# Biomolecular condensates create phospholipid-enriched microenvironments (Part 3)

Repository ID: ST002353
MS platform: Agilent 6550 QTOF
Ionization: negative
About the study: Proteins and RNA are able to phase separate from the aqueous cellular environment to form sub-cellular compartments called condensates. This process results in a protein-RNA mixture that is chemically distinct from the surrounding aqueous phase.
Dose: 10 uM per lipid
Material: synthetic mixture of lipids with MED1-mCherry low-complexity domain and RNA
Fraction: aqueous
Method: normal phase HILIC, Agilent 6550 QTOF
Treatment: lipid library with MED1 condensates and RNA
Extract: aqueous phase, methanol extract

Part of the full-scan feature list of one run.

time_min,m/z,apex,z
17.73,653.405,6.8e3,-
17.78,183.064,1.2e4,-
17.84,249.149,1.4e4,-
17.84,199.133,8.8e3,-
17.86,440.034,1.0e4,-
17.86,219.103,9.1e3,-
17.88,237.147,7.4e3,-
17.93,253.144,2.8e4,-
17.94,236.141,2.0e4,-
17.94,633.034,1.1e4,-
17.96,323.149,8.7e3,-
17.98,170.018,8.3e3,-
17.99,390.036,2.2e4,-
17.99,195.025,1.7e4,-
17.99,655.420,1.5e4,-
18.01,181.009,3.0e4,-
18.01,418.967,1.1e4,-
18.03,263.012,2.6e4,-
18.03,358.032,1.3e4,-
18.03,522.951,1.2e4,-
18.04,422.993,1.8e4,-
18.04,513.068,9.8e3,-
18.06,213.038,2.0e4,-
18.06,685.040,1.1e4,-
18.06,395.243,1.0e4,-
18.09,470.032,1.3e4,-
18.09,427.017,1.2e4,-
18.11,551.032,3.5e4,-
18.11,194.989,1.4e4,-
18.12,113.022,4.5e4,-
18.12,127.001,3.5e4,-
18.12,83.011,9.9e3,-
18.14,431.065,1.6e4,-
18.14,277.028,1.3e4,-
18.14,190.999,1.2e4,-
18.14,389.031,7.6e3,-
18.16,603.037,1.5e4,-
18.16,307.027,1.3e4,-
18.18,440.948,1.8e4,-
18.18,359.033,9.3e3,-
18.18,252.133,9.2e3,-
18.21,521.035,3.2e4,-
18.21,358.945,2.4e4,-
18.23,247.170,7.4e3,-
18.24,340.991,2.4e4,-
18.26,391.173,2.1e4,-
18.26,504.996,1.5e4,-
18.26,268.978,1.0e4,-
18.27,113.993,1.1e4,-
18.29,336.050,2.2e4,-
18.31,980.016,1.2e4,-
18.32,258.988,1.2e4,-
18.36,44.997,2.0e4,-
18.36,195.139,1.0e4,-
18.36,375.178,7.6e3,-
18.37,251.129,3.9e4,-
18.37,405.186,9.3e3,-
18.37,219.103,9.0e3,-
18.41,265.144,1.5e4,-
18.42,418.912,1.0e4,-
18.44,336.964,2.0e4,-
18.46,254.961,4.5e4,-
18.46,61.018,2.0e4,-
18.46,225.143,1.3e4,-
18.47,241.109,1.6e4,-
18.47,265.109,1.4e4,-
18.51,375.179,6.2e3,-
18.54,349.063,3.6e4,-
18.55,369.192,7.7e3,-
18.59,500.914,6.8e3,-
18.62,194.090,7.5e3,-
18.64,1034.991,4.3e4,-
18.64,170.018,9.6e3,-
18.64,255.963,6.6e3,-
18.69,440.894,5.3e3,-
18.70,375.179,6.3e3,-
18.70,235.099,5.7e3,-
18.72,195.066,1.2e4,-
18.72,197.081,7.6e3,-
18.72,182.984,6.9e3,-
18.74,241.109,1.9e4,-
18.74,110.994,1.5e4,-
18.75,276.991,8.4e3,-
18.75,254.908,6.3e3,-
18.75,179.071,6.0e3,-
18.77,120.960,7.7e3,-
18.80,144.993,1.6e4,-
18.80,327.946,7.3e3,-
18.82,251.093,2.7e4,1
18.82,396.930,1.5e4,-
18.82,199.170,1.4e4,-
18.84,131.035,3.6e4,-
18.84,118.993,1.1e4,-
18.85,227.129,1.3e4,-
18.85,415.108,8.5e3,-
18.85,391.908,7.1e3,-
18.85,350.066,5.0e3,-
18.87,313.931,2.8e4,-
18.87,241.217,1.3e4,-
18.87,315.930,9.7e3,-
18.87,167.071,7.3e3,-
18.89,324.919,6.9e3,-
18.90,136.992,1.9e4,-
18.90,168.989,1.7e4,-
18.90,152.007,1.2e4,-
18.90,368.963,9.9e3,-
18.90,373.062,7.7e3,-
18.90,157.088,6.3e3,-
18.90,316.933,5.2e3,-
18.92,235.953,2.4e4,-
18.92,354.945,1.5e4,-
18.92,72.993,7.1e3,-
18.92,437.023,6.8e3,-
18.92,211.973,6.6e3,-
18.92,134.992,6.5e3,-
18.92,249.972,6.1e3,-
18.92,325.198,5.7e3,-
18.92,247.995,5.3e3,-
18.92,365.236,5.0e3,-
18.94,314.928,3.2e4,-
18.94,244.984,2.1e4,-
18.94,119.035,2.0e4,-
18.94,121.031,1.6e4,-
18.94,267.086,1.3e4,-
18.94,288.909,1.1e4,-
18.94,311.902,9.9e3,-
18.94,159.066,8.5e3,-
18.94,250.148,6.5e3,-
18.94,208.142,6.1e3,-
18.94,199.009,5.4e3,-
18.94,300.928,5.3e3,-
18.94,300.967,5.0e3,-
18.95,359.046,2.8e4,-
18.95,286.912,2.5e4,-
18.95,211.134,2.0e4,-
18.95,227.202,1.7e4,-
18.95,202.988,1.1e4,-
18.95,737.047,6.8e3,-
18.95,352.858,6.5e3,-
18.95,499.150,6.2e3,-
18.95,364.890,5.9e3,-
18.95,235.133,4.9e3,-
18.95,331.152,4.7e3,-
18.97,370.868,2.0e4,-
18.97,561.113,1.6e4,-
18.97,109.997,1.3e4,-
18.97,183.033,8.1e3,-
18.97,294.980,7.4e3,-
18.97,430.835,6.6e3,-
18.97,308.997,5.5e3,-
18.99,123.012,4.7e4,-
18.99,467.140,4.2e4,1
18.99,188.973,4.1e4,-
18.99,234.158,3.3e4,-
18.99,242.148,2.5e4,-
18.99,281.103,2.2e4,-
18.99,129.056,1.7e4,-
18.99,162.983,1.7e4,-
18.99,73.029,1.6e4,-
18.99,498.153,1.3e4,-
18.99,100.934,1.0e4,-
18.99,132.924,8.1e3,-
18.99,130.994,8.0e3,-
18.99,234.979,6.4e3,-
18.99,151.076,6.3e3,-
18.99,277.969,6.0e3,-
18.99,255.123,5.4e3,-
18.99,278.960,5.1e3,-
19.00,276.969,3.8e4,-
19.00,275.165,2.1e4,1
19.00,153.056,1.7e4,-
19.00,481.155,1.3e4,-
19.00,269.248,1.3e4,-
19.00,237.147,8.8e3,-
19.00,351.221,8.4e3,-
19.00,545.117,7.6e3,-
19.00,139.996,7.1e3,-
19.00,214.968,6.6e3,-
19.00,235.005,6.3e3,-
19.00,213.150,4.8e3,-
19.00,42.002,4.6e3,-
19.00,511.167,4.6e3,-
19.02,168.964,4.3e4,-
19.02,246.994,2.6e4,-
19.02,95.980,1.6e4,-
19.02,227.092,1.6e4,-
19.02,222.957,1.5e4,-
19.02,137.992,1.4e4,-
19.02,367.212,1.4e4,-
19.02,157.123,1.1e4,-
19.02,156.946,9.0e3,-
19.02,143.072,8.8e3,-
19.02,347.066,6.6e3,-
19.02,360.046,6.1e3,-
19.02,211.097,6.0e3,-
19.02,261.010,5.7e3,-
19.02,175.955,4.1e3,-
19.02,235.098,4.1e3,-
19.04,210.932,2.7e4,-
19.04,247.940,1.2e4,-
19.04,161.021,9.3e3,-
19.04,75.008,8.5e3,-
19.04,272.885,7.7e3,-
19.04,142.996,7.0e3,-
19.04,379.252,6.9e3,-
19.04,269.102,6.3e3,-
19.04,372.867,5.5e3,-
19.04,474.850,5.5e3,-
19.04,253.107,5.5e3,-
19.04,267.123,5.1e3,-
19.04,154.062,5.0e3,-
19.04,117.929,4.8e3,-
19.05,497.151,3.6e4,-
19.05,172.070,2.5e4,-
19.05,269.139,2.1e4,-
19.05,257.139,1.3e4,-
19.05,255.161,1.3e4,-
19.05,155.948,1.1e4,-
19.05,215.005,1.0e4,-
19.05,256.236,9.6e3,-
19.05,209.934,6.9e3,-
19.05,209.154,6.9e3,-
19.05,182.984,6.4e3,-
19.05,164.986,6.2e3,-
19.05,493.078,6.1e3,-
19.05,230.988,5.7e3,-
19.05,192.992,5.7e3,-
19.05,288.949,4.7e3,-
19.07,237.113,2.5e4,-
19.07,295.156,1.2e4,-
19.07,328.084,1.1e4,-
19.07,339.181,1.1e4,-
19.07,199.134,9.8e3,-
19.07,417.071,9.0e3,-
19.07,366.927,4.9e3,-
19.09,90.986,1.7e4,-
19.09,272.088,1.3e4,-
19.09,247.170,1.2e4,-
19.09,295.183,8.1e3,-
19.09,283.154,8.0e3,-
19.09,321.123,7.0e3,-
19.09,137.027,6.8e3,-
19.09,403.178,6.7e3,-
19.09,236.106,6.7e3,-
19.09,283.118,6.4e3,-
19.10,220.991,1.5e4,-
19.10,186.085,1.0e4,-
19.10,249.185,6.6e3,-
19.10,224.948,6.1e3,-
19.12,127.076,3.6e4,-
19.12,116.928,3.3e4,-
19.12,311.176,1.8e4,-
19.12,170.083,1.2e4,-
19.12,308.192,8.1e3,-
19.12,326.030,7.3e3,-
19.13,453.998,3.0e4,-
19.13,325.168,1.7e4,-
19.13,231.175,1.3e4,-
19.13,306.962,1.0e4,-
19.13,278.184,8.5e3,-
19.13,273.936,8.4e3,-
19.13,374.894,7.8e3,-
19.15,419.174,2.0e4,-
19.17,294.179,3.9e4,-
19.17,340.000,3.5e4,-
19.17,199.098,1.2e4,-
19.18,261.108,1.1e4,-
19.20,307.191,3.1e4,-
19.20,234.922,2.1e4,-
19.20,324.189,1.7e4,-
19.20,304.115,1.4e4,-
19.20,293.891,1.3e4,-
19.22,346.000,1.6e4,-
19.32,307.154,1.8e4,-
19.35,314.068,3.8e4,-
19.42,215.067,2.1e4,-
19.43,145.540,4.0e4,-
19.46,261.073,2.3e4,-
19.56,234.922,2.2e4,-
19.65,308.107,2.4e4,-
19.85,289.278,3.7e4,-
19.89,290.949,2.3e4,-
20.03,288.950,3.0e4,-
20.08,289.278,4.0e4,-
20.16,234.158,2.4e4,-
20.29,369.060,3.1e4,-
20.36,289.269,4.0e4,-
20.38,76.970,2.4e4,-
20.46,251.129,2.4e4,-
20.46,453.998,2.4e4,-
20.52,351.050,3.6e4,-
20.67,289.275,4.0e4,-
20.80,234.158,2.5e4,-
20.84,174.956,2.4e4,-
20.97,131.035,2.3e4,-
21.02,356.007,2.6e4,-
21.05,473.034,2.6e4,-
21.12,123.013,2.3e4,-
21.29,123.013,2.2e4,-
21.47,76.970,2.3e4,-
21.78,473.034,2.2e4,-
21.81,345.999,4.0e4,-
22.03,123.012,2.1e4,-
22.39,168.965,1.8e4,-
22.49,288.951,1.6e4,-
22.52,293.891,2.4e4,-
22.56,187.974,1.8e4,-
22.64,609.034,1.4e4,-
22.66,290.948,3.9e4,-
22.67,198.955,3.5e4,-
22.69,294.890,1.8e4,-
22.71,248.938,1.8e4,-
22.71,606.862,1.4e4,-
22.72,311.902,1.9e4,-
22.72,136.992,1.7e4,-
22.72,694.827,1.5e4,-
22.72,427.383,1.4e4,-
22.74,269.140,1.3e4,-
22.76,363.933,2.5e4,-
22.76,285.989,2.3e4,-
22.77,289.951,1.5e4,-
22.77,236.142,1.5e4,-
22.79,482.886,3.8e4,-
22.79,247.940,2.2e4,-
22.81,303.188,1.7e4,-
22.82,260.919,4.4e4,-
22.82,442.871,3.0e4,-
22.82,275.935,2.0e4,-
22.84,362.895,3.7e4,-
22.84,648.822,2.3e4,-
22.84,558.862,1.4e4,-
22.86,562.857,4.5e4,-
22.86,692.828,3.9e4,-
22.86,234.923,3.5e4,-
22.86,665.834,2.3e4,-
22.86,188.972,1.6e4,-
22.87,273.937,3.4e4,-
22.87,306.961,1.5e4,-
22.89,454.888,4.3e4,1
22.89,690.833,1.8e4,-
22.91,233.925,4.6e4,-
22.91,543.850,3.2e4,-
22.91,561.860,2.9e4,-
22.91,666.831,2.8e4,1
22.91,487.878,1.6e4,-
22.91,376.909,1.6e4,-
22.91,353.910,1.4e4,-
22.91,68.996,1.4e4,-
22.92,453.998,3.4e4,-
22.92,590.852,2.7e4,-
22.92,795.804,1.9e4,-
22.92,137.992,1.5e4,-
22.94,286.954,4.5e4,-
22.94,274.934,3.0e4,-
22.96,589.854,4.1e4,-
22.96,396.866,3.4e4,-
22.96,378.913,3.0e4,-
22.96,157.001,1.5e4,-
22.97,408.937,4.1e4,-
22.97,586.859,3.0e4,-
22.97,260.956,2.8e4,-
22.97,796.802,1.9e4,-
22.97,601.871,1.9e4,-
22.99,563.857,1.8e4,-
23.00,691.830,3.5e4,-
23.00,320.118,3.1e4,-
23.00,602.869,2.5e4,-
23.00,693.828,2.2e4,-
23.00,330.959,1.6e4,-
23.02,453.892,2.2e4,-
23.02,407.940,2.0e4,-
23.02,361.898,2.0e4,-
23.02,647.825,1.9e4,-
23.02,275.165,1.6e4,-
23.04,271.940,3.9e4,-
23.04,315.948,2.8e4,-
23.04,381.977,1.9e4,-
23.04,378.943,1.8e4,-
23.07,396.919,3.3e4,-
23.07,285.988,2.9e4,-
23.07,486.053,2.1e4,-
23.07,419.174,1.8e4,-
23.09,423.916,1.6e4,-
23.10,330.919,2.7e4,-
23.12,497.898,3.8e4,-
23.14,301.932,3.4e4,-
23.14,303.928,2.1e4,-
23.15,406.902,1.8e4,-
23.19,303.184,2.5e4,-
23.20,424.912,2.4e4,-
23.24,212.971,3.7e4,-
23.29,488.052,2.1e4,-
23.30,285.987,3.0e4,-
23.32,313.055,2.1e4,-
23.39,303.185,2.7e4,-
23.54,303.189,2.8e4,-
23.57,308.107,4.0e4,-
23.63,261.109,2.8e4,-
23.83,233.080,3.5e4,-
24.16,76.970,1.6e4,-
